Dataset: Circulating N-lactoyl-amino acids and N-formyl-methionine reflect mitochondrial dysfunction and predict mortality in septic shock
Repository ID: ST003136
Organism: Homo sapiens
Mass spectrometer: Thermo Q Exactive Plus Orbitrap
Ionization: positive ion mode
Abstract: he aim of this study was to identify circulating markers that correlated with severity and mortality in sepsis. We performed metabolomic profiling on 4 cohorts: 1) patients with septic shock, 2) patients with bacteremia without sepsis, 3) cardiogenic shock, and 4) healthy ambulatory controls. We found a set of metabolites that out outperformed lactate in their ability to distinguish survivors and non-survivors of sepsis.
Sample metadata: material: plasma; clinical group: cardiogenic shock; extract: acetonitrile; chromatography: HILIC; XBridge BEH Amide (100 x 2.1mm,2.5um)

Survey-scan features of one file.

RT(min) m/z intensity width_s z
5.19 247.092 1.7e7 7 1
5.19 165.055 4.7e6 7 1
5.19 136.076 4.5e6 8 1
5.19 123.044 1.6e6 8 1
5.19 166.086 1.1e6 9 1
5.21 104.071 6.2e7 7 1
5.21 105.074 2.9e6 5 1
5.23 252.078 6.2e6 5 1
5.23 148.097 1.4e6 6 1
5.23 286.119 1.3e6 6 -
5.23 263.074 1.2e6 7 1
5.23 186.106 1.2e6 8 1
5.25 230.096 1.7e7 6 1
5.25 457.168 1.1e7 4 -
5.25 162.112 6.5e6 6 1
5.25 246.091 5.0e6 5 -
5.25 344.134 3.0e6 6 1
5.25 229.088 2.5e6 5 -
5.25 106.086 2.3e6 6 1
5.25 350.154 2.3e6 6 1
5.25 132.077 1.9e6 6 1
5.25 146.092 1.6e6 6 1
5.25 245.083 1.6e6 5 -
5.25 122.081 1.6e6 19 -
5.27 127.050 8.8e6 6 1
5.27 269.124 6.8e6 6 1
5.27 396.108 4.3e6 5 1
5.27 280.139 3.6e6 6 1
5.27 286.159 2.9e6 6 1
5.27 128.071 1.6e6 6 1
5.27 81.045 1.1e6 6 1
5.29 169.036 8.1e6 5 1
5.33 295.129 1.4e6 5 1
5.35 555.053 1.8e7 6 1
5.35 90.055 8.7e6 4 1
5.35 148.043 1.9e6 4 1
5.35 131.118 1.6e6 8 1
5.37 273.108 2.5e6 5 -
5.37 245.107 1.5e6 5 -
5.37 166.086 1.2e6 5 1
5.39 143.081 1.6e6 5 -
5.41 160.901 1.6e6 6 -
5.43 156.042 3.7e6 7 1
5.43 218.943 1.4e6 16 -
5.43 181.037 1.1e6 6 -
5.43 182.058 1.1e6 7 -
5.45 137.943 4.8e6 5 -
5.47 119.925 2.5e6 5 -
5.47 136.934 1.4e6 8 -
5.49 470.806 3.6e6 16 -
5.49 666.759 3.0e6 14 -
5.49 568.783 1.9e6 16 1
5.49 316.920 1.8e6 13 1
5.49 668.760 1.5e6 14 -
5.49 140.936 1.5e6 5 -
5.49 532.844 1.4e6 12 1
5.49 180.871 1.3e6 20 -
5.49 630.822 1.3e6 10 1
5.49 862.714 1.2e6 13 1
5.51 136.940 3.0e8 16 1
5.51 234.917 1.4e8 15 1
5.51 332.894 1.2e8 14 1
5.51 430.871 2.0e7 14 1
5.51 528.848 1.9e7 12 1
5.51 626.824 1.3e7 10 1
5.51 290.883 1.3e7 17 1
5.51 372.829 7.6e6 16 1
5.51 336.889 3.5e6 14 1
5.51 724.801 3.5e6 10 1
5.51 192.906 3.4e6 19 -
5.51 238.913 2.2e6 15 1
5.51 764.736 2.1e6 13 1
5.51 472.804 1.6e6 16 1
5.51 822.778 1.4e6 10 1
5.51 334.873 1.4e6 17 -
5.51 486.837 1.4e6 15 1
5.51 122.924 1.3e6 17 -
5.51 318.878 1.3e6 15 1
5.51 530.827 1.2e6 16 -
5.52 94.930 2.5e7 5 -
5.52 364.930 8.1e6 7 1
5.52 266.954 6.3e6 7 1
5.52 361.920 6.3e6 7 1
5.52 263.944 4.6e6 6 1
5.52 170.975 4.6e6 6 -
5.52 119.925 2.6e6 7 -
5.52 658.861 2.4e6 7 -
5.52 560.884 2.3e6 7 -
5.52 462.907 2.0e6 7 -
5.52 655.851 1.8e6 7 1
5.52 557.874 1.7e6 7 1
5.54 168.977 3.0e7 7 -
5.54 165.967 2.2e7 7 1
5.54 93.065 6.7e6 6 -
5.54 90.055 4.2e6 7 -
5.54 136.944 2.0e6 14 -
5.54 459.897 1.7e6 7 -
5.54 660.861 1.2e6 7 -
5.58 170.032 5.1e6 6 -
5.58 132.077 4.9e6 7 1
5.58 207.988 3.9e6 6 -
5.58 93.065 3.9e6 5 -
5.58 173.051 2.4e6 6 -
5.58 246.004 2.3e6 6 1
5.58 135.096 2.2e6 7 -
5.58 211.007 1.7e6 6 -
5.58 343.981 1.3e6 6 -
5.58 170.092 1.3e6 15 1
5.60 96.928 4.6e6 10 -
5.62 628.802 1.3e6 15 -
5.64 176.875 7.8e7 21 1
5.64 94.930 3.0e7 14 -
5.64 298.045 4.0e6 7 1
5.64 307.101 2.7e6 7 1
5.64 274.852 2.0e6 20 -
5.64 405.078 1.6e6 6 -
5.64 330.818 1.5e6 20 -
5.66 200.068 1.9e8 8 1
5.66 209.125 1.0e8 8 1
5.66 140.995 1.3e7 8 1
5.66 396.022 2.6e6 7 1
5.66 203.087 1.4e6 8 1
5.66 493.999 1.4e6 7 1
5.66 293.954 1.1e6 7 -
5.68 162.112 8.0e7 8 1
5.68 171.169 3.8e7 8 1
5.68 361.173 7.8e6 5 1
5.68 195.977 7.2e6 7 1
5.68 370.230 6.5e6 6 1
5.68 459.150 2.6e6 5 1
5.68 468.207 2.1e6 6 1
5.68 379.286 1.5e6 6 1
5.68 102.055 1.4e6 7 -
5.70 120.065 6.1e6 7 1
5.72 129.066 1.5e7 6 1
5.72 204.978 5.7e6 5 -
5.74 191.114 1.0e7 6 1
5.74 153.158 9.0e6 5 1
5.74 153.958 1.8e6 5 -
5.74 151.951 1.7e6 5 -
5.76 160.901 2.3e7 5 -
5.76 218.943 2.0e7 5 -
5.76 316.920 7.1e6 5 -
5.76 78.956 5.0e6 5 -
5.76 258.936 3.4e6 3 -
5.76 162.899 3.3e6 5 -
5.76 220.941 2.8e6 5 -
5.76 274.910 1.8e6 5 -
5.76 78.046 1.1e6 5 -
5.78 144.927 2.8e7 5 -
5.78 202.969 2.8e7 6 1
5.78 120.966 2.1e7 6 1
5.78 300.946 1.5e7 5 -
5.78 242.962 1.0e7 5 -
5.78 122.010 5.5e6 3 -
5.78 184.094 4.5e6 7 1
5.78 464.952 3.5e6 3 -
5.78 146.925 1.9e6 3 -
5.78 193.151 1.9e6 6 -
5.78 266.923 1.8e6 5 -
5.78 173.030 1.6e6 3 -
5.78 135.977 1.4e6 5 -
5.78 137.984 1.2e6 5 -
5.80 284.972 6.5e7 5 1
5.80 366.975 1.8e7 6 1
5.80 448.978 1.1e7 6 1
5.80 308.933 8.8e6 5 1
5.80 530.981 5.9e6 6 -
5.80 120.003 5.8e6 5 -
5.80 390.936 4.1e6 5 -
5.80 612.984 2.9e6 6 1
5.80 284.009 2.7e6 6 -
5.80 472.939 2.6e6 5 -
5.80 554.942 2.5e6 5 1
5.80 286.016 2.5e6 6 -
5.80 546.955 2.3e6 6 1
5.80 636.945 1.7e6 5 -
5.80 694.987 1.6e6 6 1
5.80 164.029 1.4e6 6 -
5.80 718.948 1.3e6 5 -
5.81 186.985 1.6e6 7 -
5.81 776.990 1.1e6 5 -
5.83 761.016 7.6e6 14 1
5.83 925.022 2.3e6 14 1
5.85 597.010 2.1e7 17 1
5.85 679.013 1.3e7 15 1
5.85 105.996 6.7e6 6 -
5.85 843.019 4.3e6 14 1
5.85 608.991 2.5e6 13 -
5.85 269.014 2.2e6 20 -
5.85 649.992 2.1e6 11 -
5.85 435.009 1.7e6 21 -
5.85 517.012 1.4e6 17 -
5.85 568.491 1.3e6 11 -
5.85 731.995 1.2e6 13 1
5.85 268.979 1.2e6 29 -
5.87 229.155 2.6e6 7 1
5.87 104.988 2.2e6 9 -
5.87 267.110 1.9e6 6 1
5.87 690.994 1.7e6 10 -
